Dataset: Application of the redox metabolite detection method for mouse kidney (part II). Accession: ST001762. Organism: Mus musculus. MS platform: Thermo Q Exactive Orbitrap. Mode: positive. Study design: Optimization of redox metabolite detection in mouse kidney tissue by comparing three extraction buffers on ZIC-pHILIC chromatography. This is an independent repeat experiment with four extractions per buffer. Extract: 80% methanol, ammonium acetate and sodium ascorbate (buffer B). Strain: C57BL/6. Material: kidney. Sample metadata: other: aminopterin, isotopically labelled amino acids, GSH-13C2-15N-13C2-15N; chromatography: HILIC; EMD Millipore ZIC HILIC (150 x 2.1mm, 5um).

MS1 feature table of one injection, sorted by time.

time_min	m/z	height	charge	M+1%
7.69	230.121	9.0e4	-	-
7.69	318.154	8.1e4	-	-
7.69	463.147	7.5e4	-	-
7.69	434.117	7.0e4	-	-
7.72	279.101	8.4e5	-	-
7.72	224.058	7.7e5	-	-
7.72	262.128	3.2e5	-	-
7.72	172.133	3.1e5	-	-
7.72	281.080	2.0e5	-	-
7.72	246.108	1.9e5	-	-
7.72	243.145	1.8e5	-	-
7.72	230.102	1.7e5	-	-
7.72	331.161	1.7e5	-	-
7.72	175.071	1.4e5	-	-
7.72	412.182	1.1e5	-	-
7.72	260.124	9.6e4	-	-
7.72	192.138	6.8e4	-	-
7.74	144.065	8.5e5	-	-
7.74	132.102	6.9e5	-	-
7.74	366.133	5.6e5	-	-
7.74	202.071	1.6e5	-	-
7.74	141.091	8.0e4	-	-
7.76	231.170	4.4e5	-	-
7.76	356.279	2.9e5	-	-
7.76	283.149	1.6e5	-	-
7.76	418.156	1.5e5	-	-
7.76	402.144	1.4e5	-	-
7.79	276.196	1.0e6	-	-
7.79	288.144	3.6e5	-	-
7.79	303.118	1.8e5	-	-
7.79	100.076	1.5e5	-	-
7.79	302.134	1.3e5	-	-
7.81	220.081	1.0e6	-	-
7.81	162.097	6.9e5	-	-
7.81	279.159	2.9e5	-	-
7.81	261.054	2.4e5	-	-
7.81	235.128	2.3e5	-	-
7.81	238.092	2.0e5	-	-
7.81	142.050	1.6e5	-	-
7.84	260.149	3.3e5	-	-
7.84	242.114	3.1e5	-	-
7.84	147.022	3.1e5	-	-
7.84	201.123	2.3e5	-	-
7.86	393.095	8.4e5	-	-
7.86	136.061	6.7e5	-	-
7.86	169.035	3.8e5	-	-
7.86	258.145	2.2e5	-	-
7.89	173.092	5.7e5	-	-
7.89	261.107	2.9e5	-	-
7.89	715.062	2.2e5	-	-
7.89	80.948	1.7e5	-	-
7.91	162.135	1.1e6	-	-
7.91	203.066	4.6e5	-	-
7.91	100.112	3.7e5	-	-
7.94	810.132	6.7e5	-	-
7.94	373.108	6.7e5	1	24
7.94	163.133	3.0e5	-	-
7.94	311.028	3.0e5	-	-
7.94	536.166	2.6e5	-	-
7.94	91.769	2.3e5	-	-
7.96	289.139	9.3e5	-	-
7.96	323.217	6.8e5	-	-
7.96	160.139	6.8e5	-	-
7.96	194.085	5.4e5	-	-
7.96	102.091	5.0e5	-	-
7.96	85.028	3.2e5	-	-
7.96	317.170	3.1e5	-	-
7.96	462.147	2.0e5	-	-
7.98	259.129	8.1e5	-	-
7.98	260.074	7.4e5	-	-
7.98	244.129	6.0e5	-	-
7.98	306.135	4.2e5	-	-
7.98	161.832	3.9e5	-	-
7.98	162.338	3.4e5	-	-
7.98	162.395	3.0e5	-	-
7.98	248.124	2.9e5	-	-
8.01	136.062	8.4e5	-	-
8.01	332.170	5.2e5	-	-
8.01	103.039	4.0e5	-	-
8.01	333.010	3.2e5	-	-
8.03	246.144	1.1e6	-	-
8.03	334.139	5.0e5	-	-
8.03	314.171	4.5e5	-	-
8.03	303.118	3.7e5	-	-
8.03	102.128	3.3e5	-	-
8.03	172.067	3.0e5	-	-
8.03	279.159	2.9e5	-	-
8.03	289.150	2.8e5	-	-
8.03	258.044	2.6e5	-	-
8.03	376.196	2.6e5	-	-
8.03	302.135	2.4e5	-	-
8.06	162.169	1.1e6	-	-
8.06	160.127	6.9e5	-	-
8.06	213.063	6.0e5	-	-
8.06	356.279	2.6e5	-	-
8.06	322.143	1.9e5	-	-
8.08	596.216	3.7e5	-	-
8.08	165.049	1.9e5	-	-
8.08	173.021	1.8e5	-	-
8.08	219.134	1.8e5	-	-
